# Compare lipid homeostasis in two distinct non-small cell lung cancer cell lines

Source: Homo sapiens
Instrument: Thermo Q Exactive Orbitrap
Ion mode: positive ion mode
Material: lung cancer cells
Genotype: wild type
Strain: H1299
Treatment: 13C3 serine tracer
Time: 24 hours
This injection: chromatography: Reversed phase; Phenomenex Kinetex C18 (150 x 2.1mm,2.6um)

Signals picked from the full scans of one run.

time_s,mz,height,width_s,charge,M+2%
789,1502.1135,4.6e5,5,1,-
789,523.4717,4.0e5,7,-,-
789,623.5025,2.6e5,4,-,-
789,575.4917,2.2e5,7,-,-
789,744.4937,6.9e5,7,1,-
789,818.5806,5.9e5,12,-,-
789,1480.0751,4.5e5,4,1,-
789,1562.1117,3.1e5,6,-,-
789,955.8518,2.2e5,4,-,-
790,509.5039,6.4e5,6,1,-
790,1498.0834,7.5e5,5,1,103
790,752.5605,7.4e5,6,1,-
790,712.5241,5.0e5,8,1,-
790,1523.0870,4.3e5,10,-,-
790,1547.0829,2.6e5,3,-,-
791,1514.1155,7.4e5,6,-,-
791,1524.0917,6.5e5,4,1,-
791,1472.1072,3.9e5,4,-,-
791,1563.1170,3.1e5,4,-,-
791,691.6209,2.8e5,10,-,-
791,1614.1478,1.1e6,5,1,-
791,599.5030,9.5e5,6,-,-
791,1448.1068,6.2e5,5,1,-
791,729.5618,1.9e5,5,-,-
791,886.5544,1.7e5,3,-,-
791,745.5555,1.7e5,4,-,-
792,677.5819,1.3e6,6,1,-
792,794.5907,2.6e5,7,-,-
792,793.0504,2.5e5,5,-,-
792,698.5112,2.5e5,4,-,-
792,904.8328,2.0e5,5,-,-
792,663.5672,1.7e5,4,-,-
792,710.5120,1.4e6,6,1,-
792,1072.3077,9.6e5,5,1,91
792,1573.1033,2.2e5,3,-,-
793,867.5941,1.0e6,11,-,-
793,742.5731,6.9e5,8,-,-
793,1450.1194,5.0e5,6,1,-
793,1664.1620,4.6e5,4,1,-
793,690.6183,3.9e5,23,-,-
793,1524.1385,3.2e5,12,-,-
793,870.5410,3.0e5,4,-,-
793,892.6050,3.6e5,11,-,-
793,600.5064,3.5e5,5,-,-
793,728.5598,2.9e5,14,-,-
793,873.7731,2.3e5,7,-,-
793,905.8348,1.7e5,3,-,-
794,840.5544,2.9e5,9,-,-
794,788.5563,2.6e5,7,-,-
794,1077.3045,1.9e5,3,-,-
794,538.1620,1.9e5,4,-,-
794,714.5402,1.0e6,5,1,-
794,834.7535,6.2e5,20,-,-
794,1548.0971,4.2e5,5,1,-
794,1525.1411,3.0e5,5,-,-
794,839.5564,2.1e5,7,-,-
794,663.4538,1.8e5,4,-,-
795,882.6008,1.5e6,12,1,23
795,812.5193,1.5e6,5,1,34
795,657.5811,1.3e6,9,1,-
795,1640.1635,7.5e5,4,1,-
795,751.5348,7.2e5,3,-,-
795,804.5743,5.6e5,13,-,-
795,755.5777,4.9e5,6,-,-
795,868.5979,4.9e5,11,-,-
795,917.6108,4.5e5,6,1,-
795,1092.8877,3.0e5,25,-,-
795,769.5841,3.0e5,6,-,-
795,781.5746,2.6e5,4,-,-
795,1572.0955,2.3e5,4,-,-
795,1600.1214,2.2e5,3,-,-
796,1528.1309,6.3e5,7,1,-
796,1578.1444,6.2e5,5,1,-
796,549.4876,6.0e5,8,-,-
796,895.6166,4.3e5,16,1,-
796,649.5190,4.2e5,5,-,-
796,1509.1615,4.0e5,4,1,-
796,1639.1480,1.9e5,5,-,-
796,934.6380,3.2e5,5,1,-
796,718.9521,2.4e5,3,-,-
797,1504.1323,1.3e6,6,1,43
797,812.5958,1.1e6,6,-,-
797,754.5744,7.8e5,7,-,-
797,1642.1717,6.4e5,7,-,-
797,846.5400,5.2e5,8,-,-
797,607.5659,4.7e5,5,-,-
797,645.5816,4.5e5,10,1,-
797,1476.1328,3.9e5,5,-,-
797,1599.1175,3.4e5,5,-,-
797,567.4979,3.1e5,7,-,-
797,698.5118,2.9e5,6,-,-
797,727.9578,2.9e5,5,2,-
798,718.5636,7.5e5,3,-,-
798,761.5307,3.0e5,4,-,-
798,706.5277,1.5e6,6,-,-
798,522.5968,9.4e5,14,-,-
798,1492.1316,8.6e5,5,1,54
798,708.5473,6.7e5,7,-,-
798,1559.1793,6.4e5,5,1,42
798,1512.0996,5.9e5,5,1,85
